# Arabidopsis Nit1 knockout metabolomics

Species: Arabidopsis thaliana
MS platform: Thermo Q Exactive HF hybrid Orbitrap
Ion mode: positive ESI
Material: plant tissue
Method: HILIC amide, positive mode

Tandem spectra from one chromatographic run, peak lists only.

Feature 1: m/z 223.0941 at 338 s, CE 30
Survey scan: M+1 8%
112.0505 100

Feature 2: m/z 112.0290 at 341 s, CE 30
69.0449 37 | 94.0402 13 | 95.0241 100

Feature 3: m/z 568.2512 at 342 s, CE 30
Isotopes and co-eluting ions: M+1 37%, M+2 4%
112.0506 100 | 184.0735 1

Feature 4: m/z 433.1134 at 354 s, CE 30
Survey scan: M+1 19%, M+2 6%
287.0551 100

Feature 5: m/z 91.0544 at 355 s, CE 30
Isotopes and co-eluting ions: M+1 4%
65.0388 13 | 91.0544 100

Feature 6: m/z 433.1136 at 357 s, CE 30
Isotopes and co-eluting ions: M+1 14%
287.0553 100

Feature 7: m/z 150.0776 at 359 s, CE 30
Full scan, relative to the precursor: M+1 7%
150.0776 100 | 150.1064 1

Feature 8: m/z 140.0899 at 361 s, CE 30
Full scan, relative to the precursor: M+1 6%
95.0681 1 | 96.0445 1 | 97.0842 7 | 113.0791 2 | 140.0899 100

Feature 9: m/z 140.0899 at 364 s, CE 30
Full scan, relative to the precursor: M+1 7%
95.0687 1 | 97.0841 6 | 113.0791 2 | 140.0899 100

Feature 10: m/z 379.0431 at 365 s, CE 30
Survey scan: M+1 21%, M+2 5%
263.0894 100 | 379.0417 50

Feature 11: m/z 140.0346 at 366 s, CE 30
95.0684 12 | 97.0841 100 | 113.0788 26

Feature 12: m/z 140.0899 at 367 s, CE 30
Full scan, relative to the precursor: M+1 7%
97.0841 6 | 113.0788 1 | 140.0899 100

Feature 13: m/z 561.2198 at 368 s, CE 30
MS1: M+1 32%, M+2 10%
60.0559 100

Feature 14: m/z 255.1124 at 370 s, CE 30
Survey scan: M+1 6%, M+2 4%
60.0559 100 | 124.0395 7 | 132.0479 2 | 255.1136 1

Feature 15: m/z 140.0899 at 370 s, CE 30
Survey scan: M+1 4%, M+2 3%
97.0841 7 | 113.0790 2 | 140.0899 100

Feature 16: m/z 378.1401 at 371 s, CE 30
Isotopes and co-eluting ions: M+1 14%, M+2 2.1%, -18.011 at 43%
95.0492 100 | 213.9189 1

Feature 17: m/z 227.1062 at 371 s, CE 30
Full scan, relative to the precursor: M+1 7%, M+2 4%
196.0639 100

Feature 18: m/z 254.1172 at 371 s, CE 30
59.0607 100 | 254.1173 1

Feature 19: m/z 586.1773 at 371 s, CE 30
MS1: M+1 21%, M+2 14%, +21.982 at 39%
196.0641 100 | 391.1205 6

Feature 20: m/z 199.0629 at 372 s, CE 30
100.0760 2 | 101.0793 6 | 115.0951 3 | 155.0370 1 | 199.0632 100

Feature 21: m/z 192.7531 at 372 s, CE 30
101.1160 19 | 105.0698 25 | 133.0652 26 | 161.0598 100

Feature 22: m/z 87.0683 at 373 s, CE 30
57.5581 26 | 67.9968 23 | 70.0652 100 | 72.0965 23

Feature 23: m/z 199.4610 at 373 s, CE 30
71.0684 8 | 100.0758 28 | 101.0792 100 | 110.0069 9 | 115.0951 50 | 155.0368 15

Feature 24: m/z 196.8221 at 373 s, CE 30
100.0758 37 | 101.0792 100 | 108.0116 11 | 115.0950 54 | 153.0412 18

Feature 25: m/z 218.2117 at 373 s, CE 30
114.0914 100 | 144.0005 37

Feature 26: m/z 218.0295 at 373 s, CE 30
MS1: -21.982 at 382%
114.0912 100

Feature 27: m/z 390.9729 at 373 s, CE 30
196.0641 100

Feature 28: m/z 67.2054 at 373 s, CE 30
66.7338 100

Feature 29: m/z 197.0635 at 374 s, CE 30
100.0758 2 | 101.0792 5 | 108.0116 1 | 115.0950 2 | 152.0378 1 | 153.0412 1 | 197.0668 100

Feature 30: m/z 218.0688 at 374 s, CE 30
114.0915 100

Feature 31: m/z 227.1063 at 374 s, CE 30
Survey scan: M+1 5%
196.0641 100

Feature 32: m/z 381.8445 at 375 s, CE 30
213.8103 100 | 220.1194 80 | 224.0371 21 | 330.1465 19

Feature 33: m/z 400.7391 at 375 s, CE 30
72.2237 22 | 88.5833 23 | 133.8479 23 | 217.2756 100 | 226.5965 21 | 384.9370 22

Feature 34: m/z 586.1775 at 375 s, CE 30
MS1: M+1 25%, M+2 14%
196.0641 100 | 213.9176 1 | 391.1210 7

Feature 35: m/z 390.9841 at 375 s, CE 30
196.0640 100

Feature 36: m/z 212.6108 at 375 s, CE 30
52.1566 7 | 61.5452 9 | 62.9611 7 | 93.4862 7 | 111.7802 8 | 196.0638 100

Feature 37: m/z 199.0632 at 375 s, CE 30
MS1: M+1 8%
100.0759 2 | 101.0792 6 | 115.0950 3 | 155.0361 1 | 199.0631 100

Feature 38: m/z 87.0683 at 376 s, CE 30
54.9707 89 | 59.0913 79 | 67.0229 81 | 70.0654 100

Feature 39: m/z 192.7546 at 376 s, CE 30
105.0700 16 | 133.0650 26 | 161.0599 100 | 163.8707 15

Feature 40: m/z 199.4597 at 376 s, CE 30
71.0685 8 | 100.0759 32 | 101.0792 100 | 110.0067 9 | 115.0950 47 | 155.0362 11

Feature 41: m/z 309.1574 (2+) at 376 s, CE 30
59.0732 3 | 60.0811 3 | 129.0259 3 | 151.0390 8 | 173.0522 23 | 173.5539 2 | 180.5761 3 | 181.0498 7 | 202.5889 19 | 225.0759 47 | 226.0792 3 | 275.0915 46 | 276.0951 3 | 279.6205 100 | 280.1221 20 | 309.1571 73 | 330.1100 3 | 334.1650 5

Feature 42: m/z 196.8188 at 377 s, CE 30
100.0758 42 | 101.0792 100 | 108.0115 12 | 115.0950 55 | 153.0414 19

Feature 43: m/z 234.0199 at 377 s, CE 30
216.5843 1 | 234.0200 100

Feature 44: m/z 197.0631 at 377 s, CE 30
100.0758 2 | 101.0792 5 | 108.0117 1 | 115.0950 3 | 152.0380 1 | 153.0413 1 | 197.0668 100

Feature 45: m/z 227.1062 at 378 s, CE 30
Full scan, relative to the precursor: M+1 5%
196.0640 100

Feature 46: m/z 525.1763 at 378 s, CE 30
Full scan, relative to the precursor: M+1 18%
150.0551 79 | 168.0657 100 | 312.1079 1 | 330.1187 7

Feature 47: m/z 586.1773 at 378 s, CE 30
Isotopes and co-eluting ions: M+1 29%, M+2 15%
196.0641 100 | 391.1201 6

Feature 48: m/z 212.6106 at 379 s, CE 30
60.8347 8 | 159.1001 8 | 190.4486 10 | 196.0638 100

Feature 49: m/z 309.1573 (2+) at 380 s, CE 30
129.0260 8 | 131.0686 6 | 147.0476 9 | 151.0391 20 | 173.0524 58 | 173.0865 7 | 173.5542 6 | 174.0894 6 | 180.5758 11 | 188.0744 12 | 202.5891 88 | 203.0909 14 | 225.0758 28 | 250.0841 8 | 275.0916 29 | 279.6207 90 | 280.1227 18 | 309.1572 100

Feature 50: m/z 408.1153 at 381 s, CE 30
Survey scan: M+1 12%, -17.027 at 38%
113.0235 1 | 152.0567 100 | 194.0675 1 | 408.1152 9

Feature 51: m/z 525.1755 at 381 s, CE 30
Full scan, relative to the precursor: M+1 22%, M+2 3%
150.0552 73 | 168.0657 100 | 330.1186 7

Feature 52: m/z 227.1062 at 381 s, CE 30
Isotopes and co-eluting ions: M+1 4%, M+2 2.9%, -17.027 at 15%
196.0641 100

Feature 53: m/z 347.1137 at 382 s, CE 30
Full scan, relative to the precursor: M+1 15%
152.0567 100 | 196.0640 5

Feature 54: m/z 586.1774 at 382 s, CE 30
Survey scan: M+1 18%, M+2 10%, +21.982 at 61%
196.0641 100 | 391.1207 8

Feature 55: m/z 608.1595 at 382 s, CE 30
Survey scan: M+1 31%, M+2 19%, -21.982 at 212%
218.0460 100 | 413.1026 9

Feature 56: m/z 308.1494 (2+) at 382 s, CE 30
59.0732 2 | 60.0811 2 | 104.1071 8 | 204.0603 3 | 211.0491 4 | 218.0578 3 | 219.0786 1 | 233.0628 3 | 233.5975 2 | 240.5858 5 | 247.5942 3 | 249.0759 9 | 262.5991 2 | 271.1018 1 | 278.6128 100 | 279.1143 19 | 308.1494 49 | 409.0925 2

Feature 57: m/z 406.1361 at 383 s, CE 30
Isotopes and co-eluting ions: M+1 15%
150.0776 100 | 406.1357 17

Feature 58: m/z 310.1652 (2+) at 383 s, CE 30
58.0655 5 | 59.0733 13 | 92.5521 6 | 114.5652 11 | 126.0677 12 | 144.1020 7 | 170.0575 4 | 185.1413 4 | 207.0652 4 | 225.0759 5 | 229.1310 5 | 251.0915 100 | 252.0947 8 | 275.0919 3 | 280.1222 9 | 310.1648 98 | 332.1255 40 | 333.1291 5

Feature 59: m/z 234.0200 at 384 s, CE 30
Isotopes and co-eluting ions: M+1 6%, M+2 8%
215.7888 2 | 234.0200 100

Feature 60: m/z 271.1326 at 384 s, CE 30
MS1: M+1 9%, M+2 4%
58.0655 22 | 76.0758 97 | 196.0640 100 | 271.1324 2
